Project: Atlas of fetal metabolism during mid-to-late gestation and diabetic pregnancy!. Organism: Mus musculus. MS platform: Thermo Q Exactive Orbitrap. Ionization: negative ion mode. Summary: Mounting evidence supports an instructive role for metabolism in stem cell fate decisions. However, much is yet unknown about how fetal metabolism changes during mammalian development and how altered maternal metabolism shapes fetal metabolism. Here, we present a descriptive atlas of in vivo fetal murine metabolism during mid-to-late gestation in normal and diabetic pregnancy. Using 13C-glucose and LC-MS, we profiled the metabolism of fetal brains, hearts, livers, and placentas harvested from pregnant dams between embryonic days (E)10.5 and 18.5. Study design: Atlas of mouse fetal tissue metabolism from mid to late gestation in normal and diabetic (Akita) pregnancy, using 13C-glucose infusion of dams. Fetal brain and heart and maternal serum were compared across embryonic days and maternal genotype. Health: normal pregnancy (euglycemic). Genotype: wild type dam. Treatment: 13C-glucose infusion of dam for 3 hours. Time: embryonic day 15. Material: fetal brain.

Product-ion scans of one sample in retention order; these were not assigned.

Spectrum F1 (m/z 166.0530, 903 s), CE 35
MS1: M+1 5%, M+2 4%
[166.0528,100] / [79.9558,37] / [68.9942,12] / [122.9660,6] / [140.9767,3] / [80.9636,3] / [60.9916,2] / [56.9942,1]

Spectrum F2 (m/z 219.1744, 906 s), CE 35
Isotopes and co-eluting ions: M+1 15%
[219.1744,100] / [219.2633,1] / [219.1390,1] / [219.0966,1]

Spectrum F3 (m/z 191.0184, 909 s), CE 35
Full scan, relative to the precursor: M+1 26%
[111.0072,100] / [87.0073,91] / [85.0280,27] / [112.0108,18] / [88.0105,10] / [129.0177,9] / [191.0181,8] / [164.9384,8] / [57.0331,7] / [71.0122,6] / [148.1149,5] / [54.0600,5]

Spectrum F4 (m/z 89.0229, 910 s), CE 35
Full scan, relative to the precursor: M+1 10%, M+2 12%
[89.0229,100] / [71.0122,4] / [68.9173,3] / [85.9324,3]

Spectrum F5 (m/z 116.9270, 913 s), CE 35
[116.9270,100] / [99.9242,18] / [60.9917,13] / [73.0280,8] / [72.9682,6] / [74.9922,2] / [99.0072,1] / [101.0394,1] / [115.0151,1] / [59.9182,1]

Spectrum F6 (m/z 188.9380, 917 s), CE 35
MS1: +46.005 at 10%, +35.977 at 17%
[188.9381,100] / [56.9944,70] / [148.9599,17] / [114.9640,14] / [59.9840,11] / [144.8936,4] / [161.0086,3] / [101.0717,3] / [78.1030,3]

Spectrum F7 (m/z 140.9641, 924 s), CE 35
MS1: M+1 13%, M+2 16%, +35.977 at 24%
[74.9923,100] / [75.9929,7] / [56.9943,3] / [140.9648,3] / [122.9663,3] / [117.0390,2]

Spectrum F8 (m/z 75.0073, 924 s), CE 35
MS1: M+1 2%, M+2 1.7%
[75.0072,100] / [72.9916,3] / [59.6955,2] / [64.4406,2] / [69.7262,2] / [50.4409,1]

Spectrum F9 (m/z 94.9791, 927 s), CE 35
[76.9685,100] / [94.9791,60]

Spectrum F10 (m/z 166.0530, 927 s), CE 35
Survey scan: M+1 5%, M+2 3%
[166.0528,100] / [79.9558,36] / [68.9942,13] / [122.9659,6] / [80.9636,3] / [140.9767,3] / [60.9917,2] / [122.0314,1]

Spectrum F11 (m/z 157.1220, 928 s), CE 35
[90.9699,100] / [157.1221,59] / [74.9923,9] / [113.0595,4] / [78.9575,3] / [133.0170,3] / [134.9718,3]

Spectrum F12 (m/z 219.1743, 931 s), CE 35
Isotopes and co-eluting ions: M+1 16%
[219.1743,100] / [219.0918,1] / [219.2687,1] / [219.1303,1] / [219.2464,1]

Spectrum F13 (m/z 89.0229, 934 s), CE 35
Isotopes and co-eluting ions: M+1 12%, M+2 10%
[89.0229,100] / [81.9939,3] / [84.2057,3] / [54.1086,3] / [80.3710,2]

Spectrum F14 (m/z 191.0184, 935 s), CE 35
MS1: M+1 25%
[111.0073,100] / [87.0072,89] / [85.0280,41] / [112.0111,18] / [164.9389,16] / [57.0334,11] / [129.0180,7] / [83.0124,6] / [191.0191,5] / [127.1290,5] / [61.0860,4] / [51.9534,4]

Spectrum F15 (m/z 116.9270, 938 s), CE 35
[116.9270,100] / [99.9243,17] / [60.9916,13] / [73.0279,5] / [72.9682,5] / [74.9922,3] / [59.0126,1] / [99.0069,1] / [55.9635,1]

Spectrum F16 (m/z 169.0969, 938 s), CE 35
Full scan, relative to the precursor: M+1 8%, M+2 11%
[169.0968,100] / [125.0959,16] / [142.1220,11] / [72.0839,7] / [73.8919,6] / [55.9476,5]

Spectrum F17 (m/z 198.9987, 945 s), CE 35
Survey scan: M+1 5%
[128.9953,100] / [68.9942,25] / [58.9924,21] / [146.9863,15] / [154.9583,9] / [180.9559,3] / [78.9577,2] / [172.9761,2] / [180.9416,2]

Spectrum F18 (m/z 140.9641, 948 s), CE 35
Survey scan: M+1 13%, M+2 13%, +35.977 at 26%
[74.9923,100] / [56.9943,5] / [75.9931,5] / [117.0394,3]

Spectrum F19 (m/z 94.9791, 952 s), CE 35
[76.9685,100] / [94.9791,62]

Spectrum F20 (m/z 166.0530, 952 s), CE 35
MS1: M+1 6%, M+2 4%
[166.0529,100] / [79.9558,35] / [68.9942,13] / [122.9661,6] / [140.9767,3] / [80.9637,3] / [60.9916,2] / [122.0316,1]

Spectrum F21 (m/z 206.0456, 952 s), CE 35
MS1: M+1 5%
[166.0529,100] / [74.9923,12] / [188.9385,7] / [140.9638,7] / [79.9557,6] / [56.9942,5] / [162.9571,4] / [95.9558,3] / [165.9983,3] / [80.8794,2] / [116.8478,2]

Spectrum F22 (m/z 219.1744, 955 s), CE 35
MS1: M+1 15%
[219.1743,100] / [219.0879,1] / [219.1391,1] / [219.2486,1] / [219.2714,1] / [219.2195,1]

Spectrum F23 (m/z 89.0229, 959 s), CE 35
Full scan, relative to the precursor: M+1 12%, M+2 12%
[89.0229,100] / [59.0122,4] / [73.0098,4] / [53.9515,2]

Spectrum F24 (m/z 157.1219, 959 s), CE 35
[90.9698,100] / [157.1219,63] / [74.9923,10] / [134.9716,6] / [133.0168,4] / [78.9575,3] / [113.0593,3] / [118.8441,2]

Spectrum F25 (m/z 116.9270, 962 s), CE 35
[116.9270,100] / [99.9242,16] / [60.9916,11] / [73.0279,5] / [72.9681,4] / [74.9922,2] / [89.9184,1]

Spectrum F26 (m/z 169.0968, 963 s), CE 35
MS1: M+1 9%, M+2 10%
[169.0967,100] / [125.0955,12] / [142.1227,7] / [142.0874,6] / [78.9574,6] / [56.0222,5]

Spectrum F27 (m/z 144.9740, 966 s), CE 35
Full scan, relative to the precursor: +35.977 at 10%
[56.9944,100] / [101.0594,16] / [100.9843,15] / [60.9918,11] / [83.0488,9] / [140.9193,5] / [99.0414,5] / [63.9598,4]

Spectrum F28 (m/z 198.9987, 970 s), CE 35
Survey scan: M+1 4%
[128.9953,100] / [68.9943,26] / [58.9924,21] / [146.9861,16] / [154.9583,9] / [78.9575,2] / [130.9909,2]

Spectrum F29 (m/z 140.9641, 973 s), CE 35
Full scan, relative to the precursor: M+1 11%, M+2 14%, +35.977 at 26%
[74.9923,100] / [75.9930,8] / [56.9942,3]

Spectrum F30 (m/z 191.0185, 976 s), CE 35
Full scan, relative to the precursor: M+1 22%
[111.0074,100] / [87.0072,87] / [85.0281,36] / [164.9382,19] / [112.0104,18] / [88.0104,9] / [90.9696,9] / [129.0177,9] / [150.9579,8] / [71.0124,7]

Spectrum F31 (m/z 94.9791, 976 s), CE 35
[76.9685,100] / [94.9791,63]

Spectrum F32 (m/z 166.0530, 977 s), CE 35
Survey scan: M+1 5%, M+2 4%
[166.0529,100] / [79.9558,34] / [68.9943,13] / [122.9660,5] / [80.9636,3] / [140.9763,3] / [60.9917,2] / [79.9352,1]

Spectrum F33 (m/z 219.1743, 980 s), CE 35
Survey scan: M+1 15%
[219.1743,100] / [78.9577,1]

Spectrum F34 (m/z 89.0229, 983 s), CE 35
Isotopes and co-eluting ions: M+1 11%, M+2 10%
[89.0229,100] / [59.0124,5] / [71.0124,3] / [81.9975,3] / [74.0079,3] / [69.8972,2]

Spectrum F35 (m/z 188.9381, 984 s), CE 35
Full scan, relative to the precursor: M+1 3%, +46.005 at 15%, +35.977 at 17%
[188.9379,100] / [56.9944,54] / [148.9606,14] / [59.9837,9] / [114.9632,8] / [102.0547,4] / [99.0415,4]

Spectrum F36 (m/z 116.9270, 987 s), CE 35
[116.9270,100] / [99.9243,17] / [60.9916,16] / [73.0280,9] / [72.9682,6] / [74.9922,2] / [99.0071,1] / [54.9092,1] / [71.0123,1]

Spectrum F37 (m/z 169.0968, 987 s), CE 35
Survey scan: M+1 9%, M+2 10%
[169.0972,100] / [125.0961,13] / [71.0124,10] / [73.0427,6]

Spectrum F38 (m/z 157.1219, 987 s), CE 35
[90.9698,100] / [157.1220,61] / [74.9922,7] / [113.0592,5] / [78.9575,3] / [134.9714,3] / [90.9916,2] / [133.0170,2]

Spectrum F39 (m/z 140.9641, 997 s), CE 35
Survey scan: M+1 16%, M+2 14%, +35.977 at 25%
[74.9923,100] / [75.9929,5] / [140.9644,3] / [56.9942,2]

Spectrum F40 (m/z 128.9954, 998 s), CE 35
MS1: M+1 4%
[128.9954,100] / [58.9924,87] / [68.9943,76] / [85.0280,10] / [57.0330,5] / [111.0438,4] / [83.9616,3] / [64.9512,3]

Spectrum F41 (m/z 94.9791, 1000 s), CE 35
[76.9685,100] / [94.9791,65]

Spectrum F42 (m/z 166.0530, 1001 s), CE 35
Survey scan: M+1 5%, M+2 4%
[166.0529,100] / [79.9558,34] / [68.9943,11] / [122.9660,6] / [140.9764,3] / [80.9636,3] / [60.9917,2]

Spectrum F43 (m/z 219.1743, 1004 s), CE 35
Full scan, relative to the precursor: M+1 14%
[219.1744,100] / [78.9573,1]

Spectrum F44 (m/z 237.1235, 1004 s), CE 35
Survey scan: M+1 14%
[237.1235,100] / [166.0529,16] / [193.1330,14] / [61.9869,6] / [78.9576,2] / [218.9095,2] / [52.0484,2] / [85.8813,2]

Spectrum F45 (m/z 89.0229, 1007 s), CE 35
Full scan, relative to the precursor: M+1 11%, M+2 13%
[89.0229,100] / [73.0100,3] / [67.8201,3] / [53.7866,2]

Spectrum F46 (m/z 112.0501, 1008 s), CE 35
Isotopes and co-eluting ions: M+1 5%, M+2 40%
[112.0501,100] / [68.9942,49] / [104.4594,8] / [63.1791,6] / [76.9678,6] / [92.7353,6] / [66.3263,6] / [66.5037,5] / [50.1968,5]

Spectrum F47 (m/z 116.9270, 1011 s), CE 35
[116.9270,100] / [60.9916,21] / [99.9242,16] / [73.0279,10] / [72.9682,7] / [74.9923,2] / [59.0122,1] / [74.9657,1] / [56.0068,1]

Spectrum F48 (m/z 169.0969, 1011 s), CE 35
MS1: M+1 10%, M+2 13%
[169.0972,100] / [71.0121,8] / [94.0730,7] / [142.1225,7] / [126.0911,7]

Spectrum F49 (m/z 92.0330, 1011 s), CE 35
[92.0331,100] / [73.0101,14] / [81.9135,9] / [50.9228,7]

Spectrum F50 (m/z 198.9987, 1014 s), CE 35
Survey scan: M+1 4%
[128.9953,100] / [68.9942,30] / [58.9924,19] / [154.9583,14] / [146.9862,11] / [180.9555,2] / [130.9912,2] / [129.0333,2] / [78.9575,2] / [132.9825,2]

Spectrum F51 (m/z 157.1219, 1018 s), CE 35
[90.9698,100] / [157.1219,55] / [74.9923,7] / [78.9574,5] / [113.0591,4] / [134.9717,4] / [133.0169,3]

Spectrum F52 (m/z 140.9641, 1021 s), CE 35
[74.9923,100] / [75.9931,6] / [56.9943,4] / [140.9638,3] / [117.0389,2]

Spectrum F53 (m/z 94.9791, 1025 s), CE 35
[76.9685,100] / [94.9791,72]

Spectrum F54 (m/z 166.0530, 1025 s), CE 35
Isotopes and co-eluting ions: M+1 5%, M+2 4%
[166.0529,100] / [79.9558,35] / [68.9943,12] / [122.9661,6] / [140.9765,3] / [80.9636,3] / [60.9917,2] / [56.9944,1] / [122.0314,1]

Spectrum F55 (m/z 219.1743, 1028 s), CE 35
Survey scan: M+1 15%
[219.1744,100] / [78.9576,1]

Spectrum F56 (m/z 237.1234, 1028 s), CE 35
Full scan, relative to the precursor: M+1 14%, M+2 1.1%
[237.1234,100] / [193.1329,16] / [166.0529,15] / [61.9868,5] / [128.9608,2] / [59.0122,2]

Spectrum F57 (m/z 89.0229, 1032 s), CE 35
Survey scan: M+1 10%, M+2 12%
[89.0229,100] / [73.0102,4] / [59.0124,3] / [74.8811,2]

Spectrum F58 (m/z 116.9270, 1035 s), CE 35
[116.9270,100] / [60.9916,28] / [99.9242,15] / [72.9681,12] / [73.0280,12] / [74.9921,4] / [99.0068,2]

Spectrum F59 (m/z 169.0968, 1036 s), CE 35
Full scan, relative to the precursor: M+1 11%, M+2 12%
[169.0968,100] / [153.0908,9] / [117.0592,6] / [71.0125,6] / [96.9152,6] / [50.9983,5]

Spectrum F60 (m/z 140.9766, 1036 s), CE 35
[74.9923,100] / [75.9933,8] / [56.9945,7] / [60.9918,3] / [122.9663,2]

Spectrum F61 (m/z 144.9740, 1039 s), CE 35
[56.9944,100] / [100.9840,19] / [60.9916,16] / [101.0593,12] / [83.0486,10]

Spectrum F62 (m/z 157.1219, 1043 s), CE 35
[90.9699,100] / [157.1220,55] / [74.9922,6] / [113.0593,3] / [133.0164,3] / [78.9574,3] / [134.9711,2] / [90.9477,2]

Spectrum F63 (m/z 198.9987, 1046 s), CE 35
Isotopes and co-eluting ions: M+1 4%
[128.9953,100] / [68.9942,25] / [58.9924,22] / [146.9860,13] / [154.9583,9] / [176.9409,3] / [78.9575,2] / [180.9549,2]

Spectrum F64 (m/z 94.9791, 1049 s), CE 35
[76.9685,100] / [94.9791,65]

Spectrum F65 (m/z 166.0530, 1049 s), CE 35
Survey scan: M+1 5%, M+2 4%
[166.0528,100] / [79.9558,36] / [68.9942,13] / [122.9660,12] / [140.9765,7] / [60.9916,3] / [80.9637,3] / [56.9942,1]

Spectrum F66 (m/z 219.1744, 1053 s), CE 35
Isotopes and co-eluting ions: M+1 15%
[219.1744,100] / [219.2641,1] / [219.1401,1] / [219.0958,1] / [219.2170,1]

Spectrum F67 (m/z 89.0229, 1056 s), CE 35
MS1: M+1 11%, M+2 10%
[89.0229,100] / [74.8988,3] / [51.9026,2]

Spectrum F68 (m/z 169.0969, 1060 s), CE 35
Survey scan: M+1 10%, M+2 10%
[169.0967,100] / [125.0955,11] / [142.1220,8] / [71.0124,7] / [107.9495,6]

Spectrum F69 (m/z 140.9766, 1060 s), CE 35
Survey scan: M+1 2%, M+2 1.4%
[74.9923,100] / [56.9944,9] / [75.9932,7] / [122.9664,3] / [60.9916,3] / [140.9759,2]

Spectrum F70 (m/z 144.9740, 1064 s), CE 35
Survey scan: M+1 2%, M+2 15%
[56.9944,100] / [100.9840,20] / [60.9916,13] / [99.0412,7] / [101.0591,5] / [83.0486,5] / [99.0796,2] / [100.9243,2]

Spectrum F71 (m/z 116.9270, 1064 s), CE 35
[116.9270,100] / [60.9916,36] / [99.9243,18] / [73.0279,16] / [72.9682,12] / [74.9922,4] / [59.0124,2] / [99.0073,1] / [54.9924,1] / [98.1295,1]

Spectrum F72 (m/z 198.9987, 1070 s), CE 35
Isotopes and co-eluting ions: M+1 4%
[128.9953,100] / [68.9943,29] / [58.9924,19] / [146.9860,14] / [154.9585,5] / [130.9913,2]

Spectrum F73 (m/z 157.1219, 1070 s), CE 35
[90.9699,100] / [157.1220,73] / [113.0589,5] / [94.9917,3] / [74.9923,3] / [78.9576,3] / [104.8948,2] / [104.9518,2] / [53.9059,2]

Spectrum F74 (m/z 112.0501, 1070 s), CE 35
[112.0501,100] / [68.9942,36] / [91.2445,7] / [74.4125,6] / [81.7486,5] / [101.7462,5]

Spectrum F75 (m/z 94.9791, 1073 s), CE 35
[76.9685,100] / [94.9791,71]

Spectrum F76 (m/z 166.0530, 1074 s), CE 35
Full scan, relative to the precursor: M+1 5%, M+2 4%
[166.0529,100] / [79.9558,35] / [122.9660,26] / [68.9942,16] / [140.9765,14] / [60.9916,9] / [56.9943,3] / [80.9635,2] / [96.9866,1] / [122.0315,1]

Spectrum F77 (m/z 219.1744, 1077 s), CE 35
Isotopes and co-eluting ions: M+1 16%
[219.1744,100] / [219.2652,1] / [219.2172,1] / [219.0952,1] / [219.2114,1]

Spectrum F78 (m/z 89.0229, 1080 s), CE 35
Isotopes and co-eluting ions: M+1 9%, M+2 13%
[89.0229,100] / [71.0122,4]

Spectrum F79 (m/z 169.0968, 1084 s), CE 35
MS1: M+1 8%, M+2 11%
[169.0968,100] / [142.1223,10] / [124.9702,9] / [125.0956,9] / [71.0123,7]

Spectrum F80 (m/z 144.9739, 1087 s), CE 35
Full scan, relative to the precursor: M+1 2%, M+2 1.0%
[56.9943,100] / [100.9840,20] / [60.9916,14] / [99.0412,6]

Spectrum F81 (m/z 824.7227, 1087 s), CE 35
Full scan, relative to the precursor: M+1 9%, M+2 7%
[612.7955,100] / [166.0534,51] / [506.8315,41] / [647.8243,29] / [148.8413,27] / [64.9670,27] / [90.0990,22]

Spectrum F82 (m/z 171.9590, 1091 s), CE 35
[154.9460,100] / [154.9586,52] / [65.9946,15] / [138.0435,6] / [88.0930,5]

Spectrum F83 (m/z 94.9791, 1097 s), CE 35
[76.9685,100] / [94.9791,63]

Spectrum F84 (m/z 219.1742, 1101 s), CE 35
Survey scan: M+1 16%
[219.1744,100] / [219.2645,1] / [219.2176,1] / [219.0955,1] / [219.2115,1]

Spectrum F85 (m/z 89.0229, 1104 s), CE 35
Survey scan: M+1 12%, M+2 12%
[89.0229,100] / [73.0098,3] / [71.0124,3] / [59.0123,3] / [60.0848,2]

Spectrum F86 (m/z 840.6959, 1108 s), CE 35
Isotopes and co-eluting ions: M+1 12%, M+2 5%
[91.2399,100] / [91.2457,70] / [233.4476,47] / [146.6667,43] / [223.4612,42] / [268.4650,39] / [66.1003,38] / [144.7084,38] / [147.0669,37] / [75.5610,36] / [60.4768,34]

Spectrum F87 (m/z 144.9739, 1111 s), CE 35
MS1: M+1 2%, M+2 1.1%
[56.9943,100] / [100.9841,18] / [60.9916,14] / [99.0411,3]

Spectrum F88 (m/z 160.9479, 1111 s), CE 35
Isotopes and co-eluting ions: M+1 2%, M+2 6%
[60.9916,100] / [72.9682,60] / [116.9580,13] / [120.9708,7]

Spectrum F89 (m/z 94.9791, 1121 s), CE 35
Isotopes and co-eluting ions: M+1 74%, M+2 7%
[76.9685,100] / [94.9791,61]

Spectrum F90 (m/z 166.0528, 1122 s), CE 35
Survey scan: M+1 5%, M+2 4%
[166.0528,100] / [122.9660,41] / [79.9558,36] / [68.9942,22] / [140.9766,21] / [60.9916,14] / [56.9943,4] / [80.9635,3] / [122.0311,1] / [96.9866,1] / [59.9837,1]

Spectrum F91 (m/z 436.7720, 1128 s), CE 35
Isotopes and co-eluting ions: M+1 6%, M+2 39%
[236.8601,100] / [254.8702,4] / [72.9681,3]
